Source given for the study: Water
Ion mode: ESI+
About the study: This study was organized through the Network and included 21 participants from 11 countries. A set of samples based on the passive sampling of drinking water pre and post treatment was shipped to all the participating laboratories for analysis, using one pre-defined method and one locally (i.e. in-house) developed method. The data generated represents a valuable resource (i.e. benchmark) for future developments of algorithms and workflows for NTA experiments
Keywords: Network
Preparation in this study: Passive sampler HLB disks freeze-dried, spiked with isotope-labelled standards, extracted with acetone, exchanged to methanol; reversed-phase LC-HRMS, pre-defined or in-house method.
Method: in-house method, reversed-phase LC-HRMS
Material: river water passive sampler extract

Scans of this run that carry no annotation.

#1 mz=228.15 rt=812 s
55.0533 : 60
71.0490 : 59
77.0360 : 58
77.0385 : 64
79.0526 : 82
91.0511 : 79
91.0538 : 100
93.0689 : 67
99.0425 : 91
105.0680 : 98
115.0527 : 80
119.0840 : 93
121.0654 : 73
128.0591 : 61
129.0684 : 58
130.0639 : 61
135.0795 : 59
144.0797 : 67

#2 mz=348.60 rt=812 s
261.1022 : 43
262.1013 : 7
262.1081 : 7
265.0963 : 23
266.1031 : 22
267.1048 : 6
267.1094 : 4
293.0912 : 19
293.0961 : 13
319.1618 : 5
321.1789 : 60
322.1735 : 6
322.1861 : 10
338.1514 : 100
339.1332 : 5
339.1383 : 6
339.1538 : 21
340.1577 : 4

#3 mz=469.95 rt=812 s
87.0426 : 13
89.0581 : 72
133.0849 : 100
134.0893 : 9
177.1094 : 38
221.1362 : 9
441.1567 : 7
445.1494 : 7
459.2219 : 13
459.2791 : 37
460.2845 : 10
464.1842 : 7
466.1978 : 7

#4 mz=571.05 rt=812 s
511.2694 : 18
512.1904 : 13
513.2013 : 100
514.1940 : 22
514.2163 : 26
515.1973 : 19
517.1876 : 12
523.2587 : 13
562.2122 : 14

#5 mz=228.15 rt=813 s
55.0523 : 51
71.0466 : 57
77.0360 : 71
77.0384 : 53
79.0513 : 53
91.0537 : 97
93.0675 : 65
99.0424 : 100
105.0680 : 94
115.0526 : 66
117.0702 : 48
119.0839 : 63
121.0622 : 69
121.0653 : 53
128.0575 : 50
129.0667 : 63
131.0841 : 69
144.0796 : 53

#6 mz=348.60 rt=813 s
261.1043 : 20
261.1134 : 6
262.1057 : 4
265.0939 : 20
266.1052 : 24
267.1069 : 4
293.0911 : 21
293.0959 : 18
294.0942 : 4
321.1812 : 27
322.1809 : 6
330.1675 : 4
338.1487 : 100
338.1719 : 6
339.1330 : 5
339.1381 : 6
339.1485 : 20
340.1523 : 4

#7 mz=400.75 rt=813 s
142.0511 : 25
166.0694 : 61
166.0748 : 55
374.1590 : 35
375.1264 : 100
375.1346 : 93
375.1427 : 49
375.1481 : 43
375.1563 : 29
375.1780 : 30
376.1331 : 37
376.1631 : 28
377.1385 : 27
377.1630 : 29
379.1642 : 40
387.1554 : 29
390.1528 : 26
395.1742 : 30

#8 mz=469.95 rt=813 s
87.0425 : 19
89.0567 : 86
133.0848 : 100
177.1056 : 20
177.1093 : 53
439.1771 : 23
443.1786 : 19
449.1747 : 19
451.2002 : 19
459.2126 : 19
459.2186 : 19
459.2246 : 21
459.2307 : 19
459.2607 : 18
459.2697 : 38
459.2788 : 44
460.2722 : 18
468.1942 : 21

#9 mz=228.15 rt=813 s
77.0372 : 89
79.0526 : 71
91.0524 : 100
93.0689 : 76
99.0424 : 89
105.0694 : 92
105.0723 : 63
107.0472 : 62
109.0626 : 60
115.0526 : 67
117.0672 : 59
119.0839 : 79
121.0638 : 50
128.0606 : 51
129.0667 : 48
129.0699 : 61
131.0841 : 47
144.0796 : 48

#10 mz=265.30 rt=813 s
58.0653 : 56
59.0472 : 45
105.0665 : 57
105.0694 : 62
107.0472 : 61
121.0267 : 94
141.0673 : 50
143.0821 : 49
143.0854 : 44
145.0620 : 50
157.0992 : 55
158.0579 : 48
159.0655 : 100
159.0762 : 66
173.0948 : 45
187.1019 : 45
225.0994 : 58
226.1221 : 45

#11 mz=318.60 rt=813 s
59.0472 : 29
103.0729 : 26
121.0607 : 23
176.0795 : 19
184.0820 : 23
191.0787 : 27
191.0826 : 30
267.1161 : 34
267.1207 : 36
267.1252 : 33
281.1852 : 20
307.1600 : 100
307.1699 : 43
308.1573 : 19
312.1280 : 21
312.1379 : 22
312.1552 : 19
316.1565 : 19

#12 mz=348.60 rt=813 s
261.0975 : 12
261.1043 : 14
261.1089 : 9
265.0916 : 20
265.0962 : 20
265.1030 : 16
266.1052 : 21
293.0887 : 23
293.0935 : 15
293.1031 : 7
294.0942 : 7
321.1712 : 14
321.1762 : 20
321.1913 : 8
338.1461 : 96
338.1512 : 100
339.1511 : 22
339.1588 : 12

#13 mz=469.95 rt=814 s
89.0567 : 66
89.0594 : 72
133.0832 : 100
133.0881 : 56
177.1093 : 41
442.1625 : 25
442.2333 : 24
443.2022 : 25
445.1965 : 23
453.1407 : 31
454.1723 : 22
459.2066 : 25
459.2156 : 25
459.2216 : 27
459.2668 : 28
459.2728 : 39
459.2788 : 37
459.2878 : 30

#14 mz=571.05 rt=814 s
511.2722 : 55
512.2727 : 33
513.1914 : 100
514.1905 : 54
515.1970 : 43
516.2076 : 44
519.2199 : 30
523.2424 : 32
524.2094 : 29
528.2189 : 29
537.2529 : 30
542.2072 : 36
543.1982 : 31
561.2768 : 52

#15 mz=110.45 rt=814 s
51.0226 : 6
55.9339 : 100
56.9400 : 15
57.9338 : 23
58.0642 : 85
59.0720 : 29
59.9286 : 9
62.9267 : 7
62.9289 : 7
65.0367 : 6
67.9326 : 6
71.9274 : 8
72.9358 : 39
77.0372 : 11
80.0480 : 7
81.9368 : 77
91.0510 : 6
91.0537 : 7

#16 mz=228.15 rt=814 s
55.0533 : 41
77.0372 : 61
79.0525 : 66
91.0537 : 100
93.0688 : 75
99.0438 : 47
105.0694 : 93
106.0632 : 39
107.0472 : 53
115.0526 : 54
117.0671 : 54
119.0839 : 59
121.0622 : 58
128.0590 : 48
129.0635 : 42
129.0682 : 58
131.0825 : 43
135.0762 : 40

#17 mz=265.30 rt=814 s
58.0631 : 58
105.0679 : 60
107.0472 : 72
107.0501 : 52
119.0839 : 58
121.0220 : 50
121.0251 : 84
121.0282 : 69
129.0682 : 52
130.0638 : 56
133.0621 : 58
143.0820 : 65
158.0596 : 52
159.0655 : 100
159.0761 : 53
226.1221 : 50
242.1166 : 64
248.1634 : 49

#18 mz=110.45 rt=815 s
55.0533 : 8
55.9339 : 100
56.9411 : 18
57.9338 : 22
58.0642 : 94
59.0720 : 23
59.9286 : 7
60.9863 : 7
62.9267 : 9
62.9289 : 10
65.0389 : 8
71.9297 : 9
72.9358 : 41
77.0372 : 12
80.0480 : 7
80.0505 : 9
81.9368 : 90
91.0537 : 9

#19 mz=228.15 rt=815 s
77.0384 : 48
79.0513 : 48
79.0538 : 57
91.0537 : 93
93.0675 : 62
93.0702 : 63
105.0651 : 72
105.0694 : 100
107.0458 : 44
107.0487 : 50
115.0526 : 45
117.0687 : 49
119.0854 : 43
121.0637 : 79
129.0667 : 46
131.0841 : 44
143.0837 : 46
159.0797 : 41

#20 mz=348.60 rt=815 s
261.0974 : 30
261.1042 : 42
266.1028 : 33
293.0862 : 39
314.0929 : 31
321.1761 : 58
321.1912 : 32
322.1808 : 44
329.1402 : 29
329.1478 : 31
330.1317 : 31
330.1700 : 37
332.1832 : 30
335.1503 : 34
338.1434 : 75
338.1537 : 100
339.1432 : 33
342.1645 : 38

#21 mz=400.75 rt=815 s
89.0593 : 83
133.0848 : 100
166.0712 : 22
176.0757 : 26
176.0813 : 29
177.1055 : 21
177.1111 : 40
177.1149 : 20
329.1478 : 18
375.1073 : 28
375.1263 : 23
375.1345 : 21
375.1399 : 18
384.1888 : 21
384.1943 : 20
385.1773 : 19
388.1532 : 23
388.1642 : 22

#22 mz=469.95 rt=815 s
89.0580 : 13
89.0607 : 10
133.0848 : 17
176.0795 : 10
388.1449 : 10
437.2051 : 11
437.2139 : 17
437.2374 : 100
437.2462 : 57
437.2579 : 10
438.2302 : 15
438.2361 : 25
438.2478 : 14
438.2537 : 17
453.2003 : 14
453.2063 : 13
453.2153 : 9
458.2202 : 9

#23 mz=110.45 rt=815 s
53.0367 : 6
55.9339 : 100
56.9411 : 19
57.9338 : 24
58.0642 : 83
59.0720 : 29
59.9286 : 8
62.9267 : 8
62.9290 : 8
65.0378 : 12
71.9286 : 9
72.9358 : 41
77.0360 : 11
77.0384 : 11
80.0480 : 8
81.9368 : 78
91.0511 : 7
91.0538 : 8

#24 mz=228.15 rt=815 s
55.0533 : 48
77.0384 : 45
79.0538 : 56
91.0524 : 100
93.0689 : 76
105.0665 : 85
107.0458 : 48
107.0501 : 45
115.0511 : 38
117.0672 : 46
119.0839 : 50
121.0622 : 68
121.0653 : 69
122.0932 : 39
128.0575 : 39
129.0683 : 46
130.0638 : 45
145.0993 : 37

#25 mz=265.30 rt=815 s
105.0651 : 37
105.0680 : 36
105.0708 : 35
115.0541 : 43
121.0236 : 57
121.0267 : 50
128.0607 : 41
129.0667 : 37
131.0825 : 54
159.0797 : 36
160.0711 : 43
198.1269 : 41
226.1179 : 41
226.1221 : 42
254.1170 : 37
256.1307 : 34
256.1397 : 58
256.1442 : 100

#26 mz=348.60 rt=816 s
89.0580 : 34
121.0638 : 37
180.0359 : 33
314.0930 : 40
321.1662 : 43
321.1737 : 62
321.1787 : 63
322.1784 : 100
322.1884 : 50
329.1428 : 35
330.1471 : 35
331.1299 : 34
331.1631 : 41
333.1871 : 34
338.1461 : 46
338.1538 : 44
340.1912 : 37
342.1620 : 38

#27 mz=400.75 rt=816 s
89.0594 : 100
133.0832 : 84
176.0795 : 9
177.1112 : 23
194.0809 : 8
221.1360 : 7
364.1359 : 5
375.0992 : 5
375.1046 : 6
375.1101 : 8
375.1155 : 6
375.1237 : 5
375.1318 : 5
375.1454 : 5
376.1495 : 5
384.1833 : 5
384.1889 : 6
388.1505 : 7

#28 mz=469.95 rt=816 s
89.0580 : 6
133.0848 : 8
437.2052 : 5
437.2346 : 100
438.2274 : 9
438.2332 : 15
438.2391 : 18
438.2450 : 13
438.2509 : 9
438.2597 : 4
439.2360 : 3
439.2419 : 4
453.2005 : 6
453.2065 : 6
453.2124 : 8
453.2184 : 5

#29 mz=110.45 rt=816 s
51.0216 : 7
53.0377 : 6
55.9339 : 89
56.9411 : 23
57.9338 : 21
58.0642 : 100
59.0720 : 25
59.9286 : 8
62.9278 : 9
65.0367 : 9
71.9274 : 9
72.9358 : 36
77.0384 : 11
79.0538 : 7
80.0480 : 7
80.0505 : 7
81.9368 : 88
91.0538 : 6

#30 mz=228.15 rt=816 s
77.0384 : 51
79.0526 : 69
91.0538 : 100
93.0675 : 52
93.0702 : 53
105.0680 : 88
107.0472 : 54
115.0496 : 56
117.0672 : 53
119.0808 : 51
119.0839 : 51
121.0607 : 72
121.0638 : 90
129.0683 : 56
143.0804 : 50
192.9755 : 56
192.9794 : 80
192.9833 : 47
